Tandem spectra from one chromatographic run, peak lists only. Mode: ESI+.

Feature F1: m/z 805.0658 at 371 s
415.280 = 1.00
608.419 = 0.33
608.921 = 0.28
416.283 = 0.18
433.290 = 0.17
357.277 = 0.14
609.421 = 0.12
410.325 = 0.07
358.281 = 0.04
375.287 = 0.04
609.924 = 0.03

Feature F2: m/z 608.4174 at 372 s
357.277 = 1.00
358.281 = 0.26
449.254 = 0.09
608.419 = 0.08
467.264 = 0.06
359.283 = 0.04
339.268 = 0.03
412.276 = 0.03

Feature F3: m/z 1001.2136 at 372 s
608.419 = 1.00
608.920 = 0.86
609.421 = 0.37
804.569 = 0.15
805.070 = 0.15
609.921 = 0.12
805.571 = 0.08
357.277 = 0.06
823.541 = 0.05
610.420 = 0.04
806.075 = 0.04
785.586 = 0.04
375.286 = 0.03

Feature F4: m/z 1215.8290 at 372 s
823.537 = 1.00
824.542 = 0.58
825.541 = 0.15
431.256 = 0.12
432.256 = 0.04
826.545 = 0.03

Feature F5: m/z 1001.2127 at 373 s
608.419 = 1.00
608.924 = 0.86
607.406 = 0.38
609.417 = 0.37
357.280 = 0.35
613.281 = 0.22
609.920 = 0.22
607.911 = 0.22
821.530 = 0.16
804.557 = 0.16
358.283 = 0.12
824.539 = 0.11
785.591 = 0.10
605.327 = 0.10
822.545 = 0.10
819.491 = 0.09
612.389 = 0.09
413.272 = 0.08
181.122 = 0.08
786.590 = 0.08
805.064 = 0.08
610.417 = 0.08

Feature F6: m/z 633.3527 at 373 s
633.354 = 1.00
144.105 = 0.37
130.092 = 0.18
119.090 = 0.16
85.034 = 0.16
411.249 = 0.14
274.112 = 0.11
357.278 = 0.11
145.107 = 0.10
157.104 = 0.10
117.076 = 0.09
122.030 = 0.09
449.260 = 0.09
183.066 = 0.08
91.061 = 0.08
159.115 = 0.07
129.071 = 0.07
130.054 = 0.07
157.051 = 0.07
203.115 = 0.07
148.099 = 0.07
161.135 = 0.07

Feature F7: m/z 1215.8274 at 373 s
823.536 = 1.00
824.541 = 0.63
821.529 = 0.31
822.523 = 0.23
431.258 = 0.20
825.543 = 0.13
827.540 = 0.11
435.170 = 0.07
821.453 = 0.07
413.264 = 0.06
819.504 = 0.06
820.499 = 0.05
429.233 = 0.04
430.245 = 0.04
823.419 = 0.04
433.168 = 0.04
357.275 = 0.04
825.445 = 0.04
829.546 = 0.03

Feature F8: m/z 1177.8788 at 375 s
357.277 = 1.00
785.589 = 0.71
375.287 = 0.45
786.594 = 0.33
358.280 = 0.27
376.290 = 0.14
783.575 = 0.13
787.599 = 0.12
393.295 = 0.07
767.582 = 0.06
393.260 = 0.05
373.273 = 0.05
784.581 = 0.05
359.281 = 0.05
339.267 = 0.04
768.578 = 0.04

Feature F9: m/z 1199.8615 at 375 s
413.264 = 1.00
415.279 = 0.81
807.572 = 0.67
808.577 = 0.33
414.266 = 0.26
416.283 = 0.23
419.180 = 0.13
433.291 = 0.13
805.560 = 0.12
809.582 = 0.09
806.559 = 0.09
434.296 = 0.04
809.461 = 0.04
417.291 = 0.04
805.453 = 0.04
811.478 = 0.04

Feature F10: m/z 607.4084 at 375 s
357.277 = 1.00
358.280 = 0.34
447.236 = 0.14
449.258 = 0.09
339.269 = 0.08
410.258 = 0.08
410.750 = 0.08
359.286 = 0.05
465.252 = 0.05
448.244 = 0.05
340.271 = 0.04
429.233 = 0.04
355.262 = 0.04
467.260 = 0.04
221.155 = 0.04
411.262 = 0.03
243.210 = 0.03
275.198 = 0.03

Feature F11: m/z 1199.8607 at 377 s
415.282 = 1.00
807.574 = 0.63
413.267 = 0.44
808.575 = 0.39
416.281 = 0.33
419.183 = 0.16
433.288 = 0.15
414.268 = 0.14
809.577 = 0.08
805.451 = 0.08
434.297 = 0.08
805.553 = 0.07
417.289 = 0.07
811.472 = 0.05
420.190 = 0.04
807.448 = 0.04
806.560 = 0.03
184.078 = 0.03
806.439 = 0.03

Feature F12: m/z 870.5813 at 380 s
478.290 = 1.00
337.272 = 0.72
338.279 = 0.22
460.279 = 0.21
479.294 = 0.19
461.285 = 0.15
393.257 = 0.13
479.254 = 0.09
489.334 = 0.07
441.337 = 0.07
357.275 = 0.07
263.238 = 0.06
415.282 = 0.05
417.235 = 0.05
437.189 = 0.05
480.306 = 0.04
482.320 = 0.04
409.254 = 0.04
500.304 = 0.04
293.218 = 0.04
622.705 = 0.04
479.176 = 0.04

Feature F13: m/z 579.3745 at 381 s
146.062 = 1.00
192.067 = 0.75
355.261 = 0.54
174.056 = 0.52
188.071 = 0.15
205.099 = 0.12
184.075 = 0.09
245.157 = 0.09
175.055 = 0.08
356.263 = 0.05
147.070 = 0.05
193.075 = 0.04
189.072 = 0.04
128.052 = 0.04
536.236 = 0.04
339.270 = 0.04
159.094 = 0.03
229.159 = 0.03
520.346 = 0.03
147.120 = 0.03
273.185 = 0.03

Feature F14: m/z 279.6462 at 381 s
184.074 = 1.00
104.111 = 0.33
216.979 = 0.26
190.965 = 0.26
125.002 = 0.19
228.979 = 0.14
149.014 = 0.12
198.968 = 0.11
112.994 = 0.10
172.952 = 0.10
131.004 = 0.10
86.102 = 0.08
246.990 = 0.08
167.024 = 0.06
240.098 = 0.06
192.959 = 0.06
136.935 = 0.05
185.079 = 0.05
210.968 = 0.04
163.020 = 0.04
258.039 = 0.04
162.947 = 0.04

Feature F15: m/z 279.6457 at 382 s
184.075 = 1.00
216.979 = 0.37
104.111 = 0.31
190.965 = 0.19
228.979 = 0.18
125.004 = 0.15
149.015 = 0.15
112.995 = 0.13
131.005 = 0.11
172.954 = 0.10
198.968 = 0.10
185.076 = 0.09
180.958 = 0.08
246.987 = 0.08
167.024 = 0.07
154.943 = 0.07
240.099 = 0.07
192.958 = 0.07
210.970 = 0.06
136.935 = 0.06
86.102 = 0.06
162.948 = 0.05

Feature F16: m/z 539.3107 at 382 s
483.246 = 1.00
104.111 = 0.53
484.249 = 0.07
502.324 = 0.07
337.271 = 0.06
539.312 = 0.06
146.984 = 0.05

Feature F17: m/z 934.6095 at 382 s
542.319 = 1.00
543.324 = 0.30
483.247 = 0.14
104.111 = 0.13
544.326 = 0.06
520.339 = 0.04

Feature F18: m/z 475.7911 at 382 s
184.076 = 1.00
449.256 = 0.91
280.147 = 0.70
240.100 = 0.61
104.111 = 0.51
467.267 = 0.48
337.205 = 0.44
431.249 = 0.40
337.274 = 0.39
447.242 = 0.37
413.231 = 0.30
473.195 = 0.29
450.259 = 0.27
319.191 = 0.24
289.159 = 0.20
181.030 = 0.17
296.059 = 0.16
241.106 = 0.14
465.249 = 0.14
271.144 = 0.14
357.276 = 0.13
338.273 = 0.12

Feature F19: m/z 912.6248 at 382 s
520.338 = 1.00
521.342 = 0.30
542.319 = 0.17
104.110 = 0.13
184.075 = 0.12
522.342 = 0.06
502.323 = 0.04
543.326 = 0.03

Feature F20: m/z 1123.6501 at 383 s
542.322 = 1.00
543.323 = 0.42
104.112 = 0.27
520.340 = 0.21
483.241 = 0.09
521.333 = 0.08
544.333 = 0.05
243.224 = 0.04
184.077 = 0.04
277.174 = 0.04
658.205 = 0.04
147.112 = 0.03
499.291 = 0.03

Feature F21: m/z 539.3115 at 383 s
483.246 = 1.00
104.111 = 0.46
146.983 = 0.06
484.253 = 0.06
502.336 = 0.04
537.331 = 0.04

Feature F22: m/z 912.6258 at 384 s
520.337 = 1.00
521.345 = 0.39
542.323 = 0.11
104.112 = 0.11
522.347 = 0.09
502.332 = 0.04
184.075 = 0.04
523.324 = 0.03
184.037 = 0.03

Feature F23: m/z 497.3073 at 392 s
184.074 = 1.00
222.126 = 0.26
497.300 = 0.22
495.300 = 0.11
131.091 = 0.07
125.002 = 0.06
255.174 = 0.06
185.093 = 0.06
188.151 = 0.06
145.111 = 0.06
437.205 = 0.06
95.093 = 0.05
211.151 = 0.05
178.125 = 0.05
351.171 = 0.05
203.050 = 0.05
237.029 = 0.05
179.081 = 0.05
241.161 = 0.05
243.168 = 0.05
435.251 = 0.05
208.075 = 0.05

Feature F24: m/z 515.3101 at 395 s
459.247 = 1.00
104.111 = 0.45
313.273 = 0.07
460.248 = 0.07
478.330 = 0.06
146.984 = 0.05

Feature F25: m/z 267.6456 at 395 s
184.074 = 1.00
104.111 = 0.43
216.981 = 0.36
190.962 = 0.21
131.004 = 0.21
228.981 = 0.20
198.968 = 0.17
112.995 = 0.15
149.012 = 0.14
180.958 = 0.11
86.102 = 0.10
162.947 = 0.09
136.931 = 0.06
210.966 = 0.06
125.000 = 0.05
217.987 = 0.05
231.966 = 0.05
240.099 = 0.05
244.020 = 0.05
105.115 = 0.04
167.030 = 0.04
164.022 = 0.04

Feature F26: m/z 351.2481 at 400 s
351.249 = 1.00
190.965 = 0.13
325.201 = 0.08
205.002 = 0.07
110.073 = 0.07
106.078 = 0.06
293.172 = 0.06
327.122 = 0.06
123.047 = 0.06
312.086 = 0.06
91.058 = 0.06
217.115 = 0.06
349.227 = 0.06
147.119 = 0.06
168.099 = 0.06
250.052 = 0.06
276.879 = 0.06
181.042 = 0.05
153.055 = 0.05
165.009 = 0.05
123.119 = 0.05
138.936 = 0.05

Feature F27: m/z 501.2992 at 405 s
501.303 = 1.00
104.111 = 0.15
499.340 = 0.11
198.974 = 0.10
241.126 = 0.08
443.263 = 0.07
407.181 = 0.07
205.039 = 0.07
339.301 = 0.07
121.103 = 0.07
209.133 = 0.06
184.077 = 0.06
235.029 = 0.06
227.147 = 0.05
339.172 = 0.05
124.937 = 0.05
195.004 = 0.05
339.210 = 0.05
259.081 = 0.05
240.101 = 0.05
208.080 = 0.05
324.219 = 0.05

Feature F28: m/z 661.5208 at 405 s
279.230 = 1.00
261.221 = 0.27
297.242 = 0.22
280.238 = 0.18
243.209 = 0.08
223.166 = 0.06
137.137 = 0.06
121.103 = 0.06
109.105 = 0.05
165.128 = 0.05
123.119 = 0.05
298.243 = 0.05
262.225 = 0.05
81.076 = 0.05
179.150 = 0.04
184.073 = 0.04
237.184 = 0.04
542.244 = 0.04
95.091 = 0.04
147.118 = 0.03
131.087 = 0.03
329.272 = 0.03

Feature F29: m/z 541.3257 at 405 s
485.262 = 1.00
104.112 = 0.66
539.316 = 0.20
486.261 = 0.08
146.984 = 0.06
483.250 = 0.05
437.196 = 0.04
339.283 = 0.03
184.074 = 0.03

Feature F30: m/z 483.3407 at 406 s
483.341 = 1.00
184.077 = 0.38
313.272 = 0.16
181.028 = 0.13
480.341 = 0.11
437.260 = 0.10
125.004 = 0.08
481.321 = 0.08
185.077 = 0.06
481.283 = 0.05
104.106 = 0.05
227.140 = 0.05
155.013 = 0.04
240.092 = 0.04
145.104 = 0.04
351.174 = 0.04
293.161 = 0.04
215.176 = 0.04
309.300 = 0.04
102.089 = 0.03
105.077 = 0.03
109.103 = 0.03

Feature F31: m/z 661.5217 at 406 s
279.233 = 1.00
261.221 = 0.32
297.243 = 0.21
280.235 = 0.14
243.209 = 0.11
123.120 = 0.09
179.145 = 0.08
209.153 = 0.07
95.089 = 0.07
96.092 = 0.07
329.263 = 0.06
262.225 = 0.06
175.075 = 0.05
177.129 = 0.05
543.240 = 0.05
233.224 = 0.05
149.133 = 0.04
157.137 = 0.04
137.137 = 0.04
163.111 = 0.04
311.260 = 0.04
195.098 = 0.04

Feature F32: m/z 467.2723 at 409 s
427.281 = 1.00
155.012 = 0.15
428.286 = 0.15
176.114 = 0.11
426.197 = 0.11
149.097 = 0.10
189.128 = 0.09
309.175 = 0.08
353.001 = 0.07
137.128 = 0.07
349.186 = 0.06
203.183 = 0.06
320.122 = 0.06
386.195 = 0.05
177.178 = 0.05
313.246 = 0.05
349.082 = 0.05

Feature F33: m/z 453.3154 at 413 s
453.315 = 1.00
115.042 = 0.25
361.265 = 0.17
155.013 = 0.15
355.218 = 0.10
337.208 = 0.09
415.286 = 0.08
177.089 = 0.07
98.988 = 0.07
214.119 = 0.05
102.097 = 0.05
340.149 = 0.05
106.061 = 0.04
175.112 = 0.04
353.202 = 0.04
360.229 = 0.04
169.124 = 0.04
91.059 = 0.04
186.079 = 0.04
223.077 = 0.04
241.074 = 0.04
222.079 = 0.04

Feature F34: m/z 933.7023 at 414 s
635.451 = 1.00
355.212 = 0.83
636.456 = 0.46
337.203 = 0.43
356.217 = 0.21
637.459 = 0.12
338.202 = 0.09
536.229 = 0.07
351.193 = 0.06
378.233 = 0.05
453.321 = 0.05
633.422 = 0.04
357.210 = 0.03
639.445 = 0.03
542.241 = 0.03

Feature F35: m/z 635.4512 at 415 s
355.215 = 1.00
337.204 = 0.69
356.215 = 0.19
338.208 = 0.10
536.236 = 0.05
353.201 = 0.04
339.196 = 0.03
148.005 = 0.03

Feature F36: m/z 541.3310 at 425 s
541.333 = 1.00
433.259 = 0.21
415.257 = 0.20
451.269 = 0.14
434.256 = 0.11
123.121 = 0.09
424.463 = 0.09
133.087 = 0.08
397.240 = 0.08
409.156 = 0.08
452.267 = 0.08
245.195 = 0.07
426.139 = 0.07
329.176 = 0.07
186.987 = 0.06
163.150 = 0.06
109.110 = 0.06
502.310 = 0.06
514.053 = 0.06
205.152 = 0.06
356.183 = 0.06
502.212 = 0.06

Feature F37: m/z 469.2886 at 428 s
155.012 = 1.00
98.989 = 0.48
428.217 = 0.11
346.203 = 0.11
430.298 = 0.08
173.024 = 0.08
135.006 = 0.07
158.997 = 0.07
386.230 = 0.06
303.874 = 0.06
85.034 = 0.06
467.306 = 0.06
142.028 = 0.06
299.258 = 0.06
229.049 = 0.05
295.144 = 0.05
80.980 = 0.05
417.159 = 0.05
245.152 = 0.05
343.195 = 0.05
215.031 = 0.05
324.279 = 0.05

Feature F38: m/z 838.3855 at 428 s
838.383 = 1.00
429.297 = 0.22
184.074 = 0.14
431.326 = 0.09
339.293 = 0.06
186.077 = 0.05
307.220 = 0.05
433.210 = 0.05
523.202 = 0.05
532.378 = 0.05
213.125 = 0.05
150.028 = 0.05
426.310 = 0.05
434.347 = 0.04
133.085 = 0.04
340.142 = 0.04
430.297 = 0.04
638.300 = 0.04
165.096 = 0.04
208.114 = 0.04
181.128 = 0.04
279.239 = 0.04

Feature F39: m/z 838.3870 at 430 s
429.301 = 1.00
430.297 = 0.29
184.072 = 0.27
447.320 = 0.19
431.309 = 0.13
86.100 = 0.06
397.176 = 0.06
151.074 = 0.06
646.835 = 0.05
359.158 = 0.05
461.240 = 0.05
395.211 = 0.05
189.164 = 0.05
145.106 = 0.05
275.130 = 0.04
344.281 = 0.04
133.102 = 0.04
503.248 = 0.04
366.065 = 0.04
447.253 = 0.04
244.158 = 0.04
301.157 = 0.04

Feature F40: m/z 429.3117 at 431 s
429.312 = 1.00
115.042 = 0.16
147.117 = 0.10
161.132 = 0.09
215.176 = 0.09
324.920 = 0.09
168.995 = 0.08
135.123 = 0.07
97.071 = 0.07
189.169 = 0.07
311.300 = 0.07
243.212 = 0.07
415.237 = 0.06
401.107 = 0.06
304.242 = 0.06
104.051 = 0.06
237.039 = 0.06
245.007 = 0.06
171.115 = 0.06
229.028 = 0.06
272.085 = 0.06
241.105 = 0.06

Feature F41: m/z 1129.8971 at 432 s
359.293 = 1.00
360.295 = 0.29
341.280 = 0.11
753.603 = 0.05
361.300 = 0.04
735.596 = 0.03

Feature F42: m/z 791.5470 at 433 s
451.271 = 1.00
791.541 = 0.45
452.275 = 0.36
433.261 = 0.34
184.072 = 0.17
415.247 = 0.14
319.228 = 0.08
359.286 = 0.08
434.272 = 0.07
433.191 = 0.05
123.047 = 0.05
399.283 = 0.05
469.278 = 0.05
352.247 = 0.05
317.205 = 0.05
321.240 = 0.04
400.289 = 0.04
155.015 = 0.04
412.243 = 0.04
205.138 = 0.04
384.229 = 0.04
488.325 = 0.04

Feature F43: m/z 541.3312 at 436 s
541.331 = 1.00
198.976 = 0.21
447.229 = 0.19
497.384 = 0.12
335.189 = 0.09
353.223 = 0.09
155.008 = 0.08
345.195 = 0.08
159.122 = 0.07
498.360 = 0.07
481.242 = 0.07
142.071 = 0.06
448.230 = 0.06
136.938 = 0.06
215.136 = 0.06
363.191 = 0.06
364.919 = 0.06
177.084 = 0.06
451.268 = 0.06
512.130 = 0.06
199.150 = 0.06
293.298 = 0.06

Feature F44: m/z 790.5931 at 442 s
467.311 = 1.00
468.312 = 0.27
184.076 = 0.27
346.269 = 0.09
469.317 = 0.08
466.308 = 0.06
185.075 = 0.04
467.211 = 0.04
465.293 = 0.04

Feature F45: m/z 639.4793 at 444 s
357.229 = 1.00
375.240 = 0.55
339.219 = 0.47
358.233 = 0.17
639.481 = 0.15
376.244 = 0.10
340.224 = 0.09
346.268 = 0.06
321.203 = 0.04
359.238 = 0.04

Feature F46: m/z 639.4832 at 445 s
357.229 = 1.00
339.220 = 0.58
375.239 = 0.54
358.234 = 0.21
639.481 = 0.17
340.221 = 0.12
376.242 = 0.09
321.213 = 0.05

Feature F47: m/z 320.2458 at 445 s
149.134 = 1.00
97.069 = 0.72
97.108 = 0.67
191.182 = 0.56
121.108 = 0.55
265.251 = 0.45
95.088 = 0.43
217.071 = 0.42
247.237 = 0.42
206.198 = 0.40
153.130 = 0.38
126.105 = 0.33
139.116 = 0.32
135.122 = 0.31
259.121 = 0.30
248.240 = 0.30
129.095 = 0.30
122.106 = 0.29
215.092 = 0.25
136.118 = 0.24
181.164 = 0.24
261.146 = 0.24

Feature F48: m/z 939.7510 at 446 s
639.487 = 1.00
640.487 = 0.37
641.484 = 0.13
323.250 = 0.07
357.228 = 0.06
635.476 = 0.06
227.092 = 0.05
542.256 = 0.04
640.389 = 0.04
341.203 = 0.04
201.083 = 0.04
455.329 = 0.03
499.309 = 0.03
340.226 = 0.03
638.188 = 0.03
341.178 = 0.03
543.233 = 0.03
637.492 = 0.03

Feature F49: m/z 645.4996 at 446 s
346.268 = 1.00
345.237 = 0.53
347.269 = 0.18
323.123 = 0.06
361.219 = 0.06
343.221 = 0.05
167.081 = 0.05
89.007 = 0.05
285.164 = 0.05
110.108 = 0.04
340.214 = 0.04
539.263 = 0.04
320.228 = 0.04
351.214 = 0.04
323.252 = 0.04
349.191 = 0.04
156.095 = 0.04
378.243 = 0.04
347.211 = 0.04
569.289 = 0.04
177.059 = 0.04
93.076 = 0.04

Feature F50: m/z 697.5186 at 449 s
697.519 = 1.00
346.272 = 0.15
695.452 = 0.08
293.170 = 0.06
133.085 = 0.06
149.098 = 0.06
656.201 = 0.05
345.234 = 0.05
357.190 = 0.05
536.241 = 0.05
608.381 = 0.05
103.078 = 0.05
275.123 = 0.05
285.076 = 0.05
383.206 = 0.05
491.203 = 0.05
148.009 = 0.05
191.118 = 0.05
253.099 = 0.05
229.137 = 0.05
372.167 = 0.04
338.173 = 0.04

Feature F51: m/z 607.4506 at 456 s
607.450 = 1.00
337.231 = 0.45
338.235 = 0.13
293.211 = 0.09
142.944 = 0.07
333.136 = 0.06
605.387 = 0.06
164.925 = 0.05
175.028 = 0.05
279.120 = 0.05
95.089 = 0.05
178.120 = 0.05
217.104 = 0.04
255.159 = 0.04
294.208 = 0.04
465.970 = 0.04
235.158 = 0.04
587.349 = 0.04
109.101 = 0.04
149.034 = 0.04
100.122 = 0.04
164.025 = 0.04

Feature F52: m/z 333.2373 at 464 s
91.060 = 1.00
240.267 = 0.51
241.270 = 0.08
94.078 = 0.07
271.117 = 0.06
92.063 = 0.06
109.067 = 0.05
98.099 = 0.05
149.016 = 0.05

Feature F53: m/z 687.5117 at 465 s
333.240 = 1.00
377.266 = 0.49
334.243 = 0.20
378.268 = 0.11

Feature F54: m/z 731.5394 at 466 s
377.265 = 1.00
184.074 = 0.50
378.268 = 0.25
379.267 = 0.04
185.076 = 0.04

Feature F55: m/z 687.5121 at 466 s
333.238 = 1.00
334.246 = 0.32
377.264 = 0.22
331.225 = 0.08
378.269 = 0.07
335.241 = 0.07
165.095 = 0.04
560.344 = 0.04
184.070 = 0.03
333.172 = 0.03

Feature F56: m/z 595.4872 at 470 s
309.238 = 1.00
310.242 = 0.13
462.260 = 0.11
463.259 = 0.10
464.281 = 0.08
337.249 = 0.07
227.142 = 0.07
111.052 = 0.06
79.061 = 0.06
185.129 = 0.06
181.130 = 0.06
319.236 = 0.06
437.211 = 0.05
362.193 = 0.05
264.267 = 0.05
301.136 = 0.05
234.072 = 0.05
239.091 = 0.05
197.154 = 0.05
545.258 = 0.04
161.060 = 0.04
323.152 = 0.04

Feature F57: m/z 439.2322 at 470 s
337.202 = 1.00
319.194 = 0.33
355.213 = 0.12
338.210 = 0.12
320.192 = 0.08
149.012 = 0.08
109.104 = 0.07
356.206 = 0.06
123.047 = 0.05
177.091 = 0.05
181.103 = 0.05
371.202 = 0.05
365.279 = 0.05
165.092 = 0.05
339.211 = 0.05
135.000 = 0.05
222.903 = 0.05
209.196 = 0.05
111.082 = 0.04
259.139 = 0.04
427.145 = 0.04
107.054 = 0.04

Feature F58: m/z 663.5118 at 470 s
377.265 = 1.00
309.239 = 0.23
378.270 = 0.22
377.212 = 0.10
367.238 = 0.07
310.244 = 0.06
542.252 = 0.04
661.445 = 0.04
251.088 = 0.04
279.126 = 0.03
308.982 = 0.03
193.082 = 0.03
116.078 = 0.03
145.113 = 0.03
197.081 = 0.03
140.072 = 0.03

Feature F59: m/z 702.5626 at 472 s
348.284 = 1.00
377.264 = 0.42
184.075 = 0.16
349.288 = 0.10
378.272 = 0.05
350.294 = 0.03
147.103 = 0.03
379.220 = 0.03

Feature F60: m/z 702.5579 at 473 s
348.286 = 1.00
184.074 = 0.48
377.266 = 0.43
349.287 = 0.16
117.093 = 0.11
115.077 = 0.09
378.267 = 0.09
161.118 = 0.07
379.266 = 0.07
147.103 = 0.07
209.127 = 0.07
377.200 = 0.06
378.217 = 0.06
609.466 = 0.06
378.243 = 0.06
375.196 = 0.06
563.299 = 0.06
331.187 = 0.05
321.171 = 0.05
137.058 = 0.05
699.446 = 0.05
181.082 = 0.05

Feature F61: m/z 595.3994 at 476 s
335.187 = 1.00
317.178 = 0.86
336.189 = 0.25
318.177 = 0.13
462.257 = 0.03

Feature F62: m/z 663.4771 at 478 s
663.477 = 1.00
348.283 = 0.41
661.459 = 0.11
349.233 = 0.08
337.230 = 0.06
542.245 = 0.06
350.239 = 0.06
349.298 = 0.05
335.254 = 0.05
103.082 = 0.05
147.102 = 0.04
622.018 = 0.04
133.088 = 0.04
385.305 = 0.04
247.195 = 0.03
373.233 = 0.03
317.177 = 0.03
311.183 = 0.03
579.434 = 0.03
353.163 = 0.03
197.077 = 0.03
338.285 = 0.03

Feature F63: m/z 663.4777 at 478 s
663.479 = 1.00
348.287 = 0.30
335.259 = 0.10
337.236 = 0.09
349.292 = 0.07
349.229 = 0.06
661.450 = 0.05
660.448 = 0.04
336.262 = 0.04
133.094 = 0.04
161.122 = 0.04
543.274 = 0.04
639.349 = 0.04
483.169 = 0.03
97.071 = 0.03
165.165 = 0.03
173.121 = 0.03
143.109 = 0.03
542.251 = 0.03
151.084 = 0.03
335.221 = 0.03
191.133 = 0.03

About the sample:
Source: Mus musculus
Acquired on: maXis 4G
Study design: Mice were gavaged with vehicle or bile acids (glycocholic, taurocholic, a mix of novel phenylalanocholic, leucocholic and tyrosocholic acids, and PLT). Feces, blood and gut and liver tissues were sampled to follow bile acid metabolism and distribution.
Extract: methanol-water (7:3)
Treatment: vehicle
Material: feces
Time: time point 1
Project: Bile acids gavage experiment
Keywords: bile acids, mice
